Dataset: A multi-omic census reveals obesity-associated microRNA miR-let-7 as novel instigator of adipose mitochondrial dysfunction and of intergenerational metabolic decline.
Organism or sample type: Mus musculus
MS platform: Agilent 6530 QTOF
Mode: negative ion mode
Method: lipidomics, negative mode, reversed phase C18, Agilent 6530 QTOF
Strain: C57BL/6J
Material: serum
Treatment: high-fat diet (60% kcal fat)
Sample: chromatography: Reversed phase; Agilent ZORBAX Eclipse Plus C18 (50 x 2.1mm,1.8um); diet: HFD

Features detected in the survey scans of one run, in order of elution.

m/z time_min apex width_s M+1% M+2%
711.024 12.86 1.1e3 5 - -
527.997 12.86 1.3e3 31 - -
146.972 12.86 1.3e3 5 - -
881.025 12.86 1.1e3 52 - -
225.999 12.87 1.8e3 71 - -
538.031 12.87 1.1e3 16 - -
766.984 12.88 1.9e3 205 - -
449.014 12.88 1.6e3 7 - -
486.993 12.88 1.2e3 26 - -
415.309 12.88 1.2e3 30 - -
142.118 12.88 1.2e3 4 - -
560.991 12.88 1.1e3 4 - -
113.074 12.89 3.3e3 28 - -
283.036 12.89 2.8e3 25 - -
101.021 12.89 1.8e3 3 - -
775.010 12.89 1.3e3 42 - -
171.097 12.89 1.2e3 6 - -
930.985 12.90 1.3e3 78 - -
382.134 12.90 1.2e3 4 - -
289.030 12.90 1.1e3 5 - -
202.037 12.90 1.1e3 3 - -
170.011 12.90 1.1e3 36 - -
457.004 12.91 2.0e3 8 - -
465.019 12.91 1.4e3 51 - -
353.208 12.91 1.2e3 2 - -
169.063 12.91 1.1e3 3 - -
337.232 12.91 1.1e3 2 - -
389.295 12.92 1.6e3 7 - -
309.181 12.92 1.4e3 5 - -
195.085 12.92 1.2e3 4 - -
529.011 12.93 2.3e3 9 - -
851.001 12.93 1.1e3 9 - -
352.216 12.94 1.6e3 14 - -
325.185 12.94 1.4e3 36 - -
233.033 12.94 1.4e3 45 - -
174.006 12.94 1.3e3 8 - -
303.006 12.94 1.1e3 11 - -
389.033 12.95 2.8e3 98 - -
456.997 12.95 1.8e3 6 - -
446.205 12.95 1.6e3 20 - -
239.003 12.95 1.3e3 7 - -
203.106 12.95 1.3e3 29 - -
179.065 12.95 1.2e3 2 - -
353.212 12.95 1.1e3 3 - -
155.031 12.96 1.9e3 10 - -
441.000 12.97 2.2e3 27 - -
464.138 12.97 1.4e3 22 - -
456.027 12.97 1.2e3 10 - -
594.977 12.97 1.1e3 4 - -
958.976 12.98 1.1e3 11 - -
225.026 12.99 2.0e3 19 - -
401.133 13.00 1.1e3 6 - -
142.118 13.01 1.4e3 4 - -
212.104 13.01 1.2e3 2 - -
363.140 13.01 1.1e3 51 - -
1079.008 13.01 1.1e3 25 - -
553.036 13.02 2.4e3 61 - -
895.011 13.02 1.3e3 44 - -
286.188 13.02 1.2e3 9 - -
792.862 13.02 1.1e3 6 - -
594.984 13.03 1.1e3 3 - -
155.003 13.04 2.7e3 78 - -
359.189 13.04 1.4e3 19 - -
611.008 13.05 2.2e3 4 - -
219.009 13.05 1.1e3 6 - -
389.035 13.05 2.5e3 9 - -
341.112 13.05 1.9e3 32 - -
949.009 13.07 1.5e3 154 - -
457.001 13.08 1.8e3 19 - -
146.974 13.09 1.6e3 14 - -
464.141 13.09 1.3e3 3 - -
609.997 13.09 1.2e3 63 - -
692.003 13.09 1.2e3 20 - -
776.615 13.09 1.1e3 130 - -
401.129 13.09 1.1e3 4 - -
370.018 13.09 1.1e3 3 - -
808.982 13.09 1.1e3 19 - -
102.936 13.10 1.3e3 36 - -
198.050 13.10 1.3e3 3 - -
174.005 13.10 1.3e3 11 - -
179.064 13.10 1.2e3 4 - -
875.023 13.10 1.2e3 4 - -
857.021 13.10 1.1e3 2 - -
527.998 13.10 1.1e3 5 - -
400.149 13.11 1.3e3 21 - -
560.996 13.11 1.2e3 29 - -
932.995 13.11 1.1e3 60 - -
289.030 13.12 1.4e3 5 - -
241.102 13.12 1.4e3 5 - -
171.099 13.12 1.1e3 11 - -
219.012 13.12 1.1e3 3 - -
487.307 13.13 1.8e3 53 - -
389.294 13.13 1.7e3 27 - -
650.990 13.13 1.3e3 12 - -
620.029 13.13 1.2e3 26 - -
239.002 13.14 1.3e3 4 - -
195.084 13.14 1.2e3 6 - -
1177.781 13.14 1.1e3 106 - -
334.015 13.14 1.1e3 19 - -
554.013 13.15 2.1e3 34 - -
